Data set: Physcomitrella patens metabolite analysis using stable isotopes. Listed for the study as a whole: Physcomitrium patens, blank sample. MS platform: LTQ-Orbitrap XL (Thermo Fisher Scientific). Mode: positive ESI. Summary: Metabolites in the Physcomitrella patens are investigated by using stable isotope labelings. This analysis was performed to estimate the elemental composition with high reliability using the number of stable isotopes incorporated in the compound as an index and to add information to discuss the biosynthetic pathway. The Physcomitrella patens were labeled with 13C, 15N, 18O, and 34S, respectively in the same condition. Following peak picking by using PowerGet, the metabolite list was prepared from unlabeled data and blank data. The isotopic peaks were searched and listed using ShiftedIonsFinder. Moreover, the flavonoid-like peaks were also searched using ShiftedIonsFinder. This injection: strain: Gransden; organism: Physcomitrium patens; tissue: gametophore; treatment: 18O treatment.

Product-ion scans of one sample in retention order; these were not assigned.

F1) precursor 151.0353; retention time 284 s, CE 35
#1 (109.1094;8)
#2 (110.1269;2)
#3 (112.1177;100)
#4 (130.0189;5)
#5 (132.1156;5)
#6 (135.1675;2)
#7 (141.1403;3)

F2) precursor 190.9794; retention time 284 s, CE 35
#1 (149.9998;100)

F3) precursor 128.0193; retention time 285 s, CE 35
#1 (84.0763;11)
#2 (100.0756;4)
#3 (110.0226;100)

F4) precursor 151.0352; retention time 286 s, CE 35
#1 (106.0108;4)
#2 (108.0551;2)
#3 (110.0518;100)
#4 (111.0770;10)
#5 (127.9646;7)

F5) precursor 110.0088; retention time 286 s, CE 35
#1 (66.1172;29)
#2 (69.0778;4)
#3 (82.0833;12)
#4 (89.5901;100)
#5 (98.3736;38)

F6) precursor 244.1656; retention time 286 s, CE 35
#1 (158.2048;4)
#2 (173.0213;4)
#3 (201.1881;8)
#4 (202.9765;3)
#5 (215.1580;4)
#6 (226.1207;9)
#7 (227.1752;100)

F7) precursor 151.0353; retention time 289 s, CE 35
#1 (110.0518;100)
#2 (127.9760;5)

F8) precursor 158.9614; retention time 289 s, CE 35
#1 (97.0049;100)
#2 (101.0446;3)
#3 (106.9677;4)
#4 (113.0827;2)
#5 (115.0481;20)
#6 (117.0277;11)
#7 (118.0771;11)
#8 (129.0606;9)
#9 (141.1390;2)
#10 (146.9840;2)

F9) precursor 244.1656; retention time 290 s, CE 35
#1 (173.1080;3)
#2 (175.2107;11)
#3 (185.1768;2)
#4 (202.8726;2)
#5 (215.2352;4)
#6 (226.1628;10)
#7 (227.2186;100)

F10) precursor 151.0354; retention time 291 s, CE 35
#1 (89.1180;3)
#2 (106.0816;5)
#3 (108.0617;3)
#4 (110.0259;100)
#5 (111.0900;5)
#6 (127.8886;6)
#7 (131.9284;3)
#8 (133.0875;4)

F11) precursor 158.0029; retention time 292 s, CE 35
#1 (107.0517;30)
#2 (117.0223;100)

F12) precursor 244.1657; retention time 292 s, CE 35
#1 (158.1810;3)
#2 (173.1680;4)
#3 (175.1798;8)
#4 (201.2110;8)
#5 (203.1241;3)
#6 (215.2136;4)
#7 (226.2757;16)
#8 (227.1544;100)

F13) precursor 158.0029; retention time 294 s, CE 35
#1 (95.0552;2)
#2 (97.0264;30)
#3 (107.0254;30)
#4 (111.0927;3)
#5 (112.0681;3)
#6 (114.0922;2)
#7 (115.0933;5)
#8 (116.9789;100)
#9 (117.9956;4)
#10 (129.0060;3)
#11 (139.1282;6)
#12 (140.0836;3)

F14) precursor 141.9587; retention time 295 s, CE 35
#1 (98.0132;100)
#2 (114.0040;13)

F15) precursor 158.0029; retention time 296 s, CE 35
#1 (95.0968;2)
#2 (97.0487;27)
#3 (107.0621;28)
#4 (111.0296;3)
#5 (112.1170;2)
#6 (114.1113;3)
#7 (115.0415;5)
#8 (117.0171;100)
#9 (118.1192;4)
#10 (128.9793;3)
#11 (139.0631;7)
#12 (140.0998;5)

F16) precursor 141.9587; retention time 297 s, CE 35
#1 (98.0396;100)
#2 (114.0060;10)

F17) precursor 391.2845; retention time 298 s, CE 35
#1 (149.0655;100)
#2 (167.0498;28)
#3 (260.3200;7)
#4 (260.9353;4)
#5 (278.8055;38)

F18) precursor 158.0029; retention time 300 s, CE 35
#1 (106.9929;30)
#2 (117.0172;100)

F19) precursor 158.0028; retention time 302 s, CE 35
#1 (107.0099;28)
#2 (117.0331;100)
#3 (140.1041;2)

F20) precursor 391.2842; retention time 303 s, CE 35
#1 (149.0800;100)
#2 (167.1036;24)
#3 (260.3060;11)
#4 (278.8253;35)
#5 (292.7490;3)

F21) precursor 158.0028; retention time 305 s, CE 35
#1 (107.0398;34)
#2 (117.0404;100)

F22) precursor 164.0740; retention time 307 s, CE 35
#1 (102.1243;100)

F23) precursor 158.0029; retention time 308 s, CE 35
#1 (107.0501;30)
#2 (117.0196;100)

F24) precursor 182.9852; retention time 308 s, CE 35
#1 (138.9826;3)
#2 (141.9302;100)

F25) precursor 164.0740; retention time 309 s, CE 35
#1 (102.1116;100)

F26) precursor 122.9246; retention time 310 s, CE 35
#1 (73.0371;14)
#2 (94.1161;4)
#3 (96.0229;10)
#4 (105.1326;5)
#5 (106.1426;2)
#6 (114.0526;100)
#7 (115.9289;3)

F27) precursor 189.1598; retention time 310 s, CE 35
#1 (60.1999;18)
#2 (84.1844;10)
#3 (130.1484;100)

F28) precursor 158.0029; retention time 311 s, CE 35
#1 (106.9977;31)
#2 (117.0419;100)

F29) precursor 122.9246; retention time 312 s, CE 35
#1 (72.3060;19)
#2 (78.8725;15)
#3 (81.3791;75)
#4 (82.1578;100)
#5 (88.2372;33)
#6 (94.2596;18)
#7 (95.4048;87)
#8 (96.1420;15)
#9 (104.5051;18)
#10 (105.1205;10)
#11 (106.1924;19)
#12 (110.3971;70)
#13 (113.2263;22)
#14 (114.0905;63)
#15 (115.2505;20)

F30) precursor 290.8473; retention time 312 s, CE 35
#1 (122.9861;3)
#2 (206.8679;100)

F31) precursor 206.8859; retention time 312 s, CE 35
#1 (123.1099;100)

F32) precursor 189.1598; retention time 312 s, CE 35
#1 (60.1706;18)
#2 (84.1688;9)
#3 (130.1189;100)

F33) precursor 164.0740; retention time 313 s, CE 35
#1 (102.1232;100)

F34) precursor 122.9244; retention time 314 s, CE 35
#1 (79.0175;54)
#2 (95.0521;22)
#3 (96.9963;28)
#4 (105.9560;49)
#5 (114.0280;100)

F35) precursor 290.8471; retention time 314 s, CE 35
#1 (123.0230;3)
#2 (206.8481;100)

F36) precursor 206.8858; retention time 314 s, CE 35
#1 (123.0272;100)

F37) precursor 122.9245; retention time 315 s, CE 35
#1 (78.9514;91)
#2 (82.0429;100)
#3 (88.1755;36)
#4 (95.3325;53)

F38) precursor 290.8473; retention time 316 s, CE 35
#1 (123.0144;3)
#2 (206.8250;100)

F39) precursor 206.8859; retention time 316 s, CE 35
#1 (122.9567;100)

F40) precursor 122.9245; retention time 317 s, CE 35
#1 (72.1236;100)
#2 (93.9143;31)
#3 (117.3172;34)

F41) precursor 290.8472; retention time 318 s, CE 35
#1 (122.9473;3)
#2 (206.8652;100)

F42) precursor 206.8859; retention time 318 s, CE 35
#1 (122.9920;100)

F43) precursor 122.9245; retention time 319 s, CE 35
#1 (78.3134;100)

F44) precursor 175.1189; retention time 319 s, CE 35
#1 (112.0984;6)
#2 (114.1541;4)
#3 (116.0716;62)
#4 (130.1475;42)
#5 (140.1644;3)
#6 (157.1862;76)
#7 (158.1164;100)

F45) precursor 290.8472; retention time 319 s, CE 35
#1 (122.9854;2)
#2 (206.8767;100)

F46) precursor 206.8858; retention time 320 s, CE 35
#1 (122.9468;100)

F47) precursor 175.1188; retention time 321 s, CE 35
#1 (116.1152;62)
#2 (130.0928;41)
#3 (157.0994;58)
#4 (158.1373;100)
#5 (159.1399;8)

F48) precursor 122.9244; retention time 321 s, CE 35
#1 (79.2200;47)
#2 (81.5359;28)
#3 (95.3019;60)
#4 (114.0906;100)

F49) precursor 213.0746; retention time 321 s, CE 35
#1 (195.0816;15)
#2 (196.1029;100)

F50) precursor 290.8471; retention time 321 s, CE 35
#1 (123.0398;3)
#2 (206.8331;100)

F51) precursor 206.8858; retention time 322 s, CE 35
#1 (123.0175;100)

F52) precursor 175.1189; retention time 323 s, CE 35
#1 (115.1030;2)
#2 (116.1180;60)
#3 (130.1611;39)
#4 (140.1055;3)
#5 (157.1393;69)
#6 (158.1664;100)
#7 (159.0894;7)

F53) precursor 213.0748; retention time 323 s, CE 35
#1 (195.3009;23)
#2 (196.0700;100)

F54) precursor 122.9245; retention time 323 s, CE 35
#1 (72.0217;11)
#2 (95.0349;48)
#3 (98.9967;5)
#4 (114.0902;100)

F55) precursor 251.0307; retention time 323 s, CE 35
#1 (119.0064;22)
#2 (191.0042;100)
#3 (209.0934;66)
#4 (232.9020;6)
#5 (234.0659;9)

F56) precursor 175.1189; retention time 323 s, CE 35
#1 (117.1187;42)
#2 (130.1597;7)
#3 (131.1188;34)
#4 (141.1638;3)
#5 (158.1297;79)
#6 (159.1479;100)

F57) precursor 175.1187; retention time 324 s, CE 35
#1 (112.1093;7)
#2 (114.1076;5)
#3 (116.1459;59)
#4 (130.0962;36)
#5 (131.1059;3)
#6 (140.0414;2)
#7 (157.1020;60)
#8 (158.0919;100)

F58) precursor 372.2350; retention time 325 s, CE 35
#1 (154.1972;9)
#2 (198.1511;100)

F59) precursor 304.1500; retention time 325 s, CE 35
#1 (286.1511;100)

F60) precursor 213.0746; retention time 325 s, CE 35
#1 (195.0730;15)
#2 (196.0850;100)

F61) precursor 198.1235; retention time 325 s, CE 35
#1 (95.1240;5)
#2 (154.1855;100)

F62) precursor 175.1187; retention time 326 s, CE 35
#1 (116.0963;61)
#2 (130.1453;40)
#3 (140.0311;3)
#4 (157.1426;62)
#5 (158.1289;100)

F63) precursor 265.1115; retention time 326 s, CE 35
#1 (122.1303;100)
#2 (144.0645;53)
#3 (156.1348;4)

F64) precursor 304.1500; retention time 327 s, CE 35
#1 (286.1834;100)

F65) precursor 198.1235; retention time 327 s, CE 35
#1 (60.1910;2)
#2 (95.1306;6)
#3 (154.1649;100)

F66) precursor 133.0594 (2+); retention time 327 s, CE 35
#1 (81.1144;31)
#2 (99.1430;3)
#3 (100.1632;4)
#4 (101.1895;2)
#5 (110.2970;3)
#6 (111.9694;7)
#7 (113.0737;24)
#8 (118.0745;11)
#9 (122.1159;37)
#10 (123.1165;100)
#11 (124.1483;98)
#12 (125.1824;2)
#13 (126.1127;3)
#14 (143.0588;28)
#15 (144.0437;64)
#16 (149.2349;5)
#17 (235.1196;29)

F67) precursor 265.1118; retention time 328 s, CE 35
#1 (122.0850;100)
#2 (123.1192;5)
#3 (144.0901;51)
#4 (145.0895;3)
#5 (156.0483;3)

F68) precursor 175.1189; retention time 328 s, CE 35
#1 (112.1487;7)
#2 (116.1269;61)
#3 (130.1283;42)
#4 (140.1850;4)
#5 (157.1515;76)
#6 (158.0953;100)

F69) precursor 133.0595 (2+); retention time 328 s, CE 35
#1 (81.1265;26)
#2 (99.1158;3)
#3 (100.0484;3)
#4 (111.4877;2)
#5 (112.2895;7)
#6 (113.0890;25)
#7 (118.1212;12)
#8 (122.1971;44)
#9 (123.1263;100)
#10 (124.1519;100)
#11 (125.2028;2)
#12 (126.1027;3)
#13 (143.0236;39)
#14 (144.0793;65)
#15 (145.1025;3)
#16 (149.2162;4)
#17 (235.1480;29)
#18 (236.2779;3)

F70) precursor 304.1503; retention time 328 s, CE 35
#1 (286.1490;100)

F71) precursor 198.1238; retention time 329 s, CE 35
#1 (60.2083;2)
#2 (95.1212;6)
#3 (154.1530;100)

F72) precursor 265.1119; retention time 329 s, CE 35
#1 (122.1067;100)
#2 (123.1043;5)
#3 (144.1051;53)
#4 (156.0826;3)

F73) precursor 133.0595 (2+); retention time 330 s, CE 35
#1 (81.1430;32)
#2 (87.1578;2)
#3 (99.2178;4)
#4 (100.1874;3)
#5 (112.2070;7)
#6 (113.1530;29)
#7 (118.0568;15)
#8 (122.1656;47)
#9 (123.1557;100)
#10 (124.1618;93)
#11 (125.2784;4)
#12 (126.1961;3)
#13 (143.0643;36)
#14 (144.0979;66)
#15 (145.1509;2)
#16 (149.1425;6)
#17 (235.1655;32)
#18 (236.0648;3)

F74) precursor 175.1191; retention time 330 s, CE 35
#1 (112.1266;6)
#2 (116.0415;66)
#3 (130.1134;42)
#4 (140.1389;3)
#5 (157.1917;76)
#6 (158.1440;100)
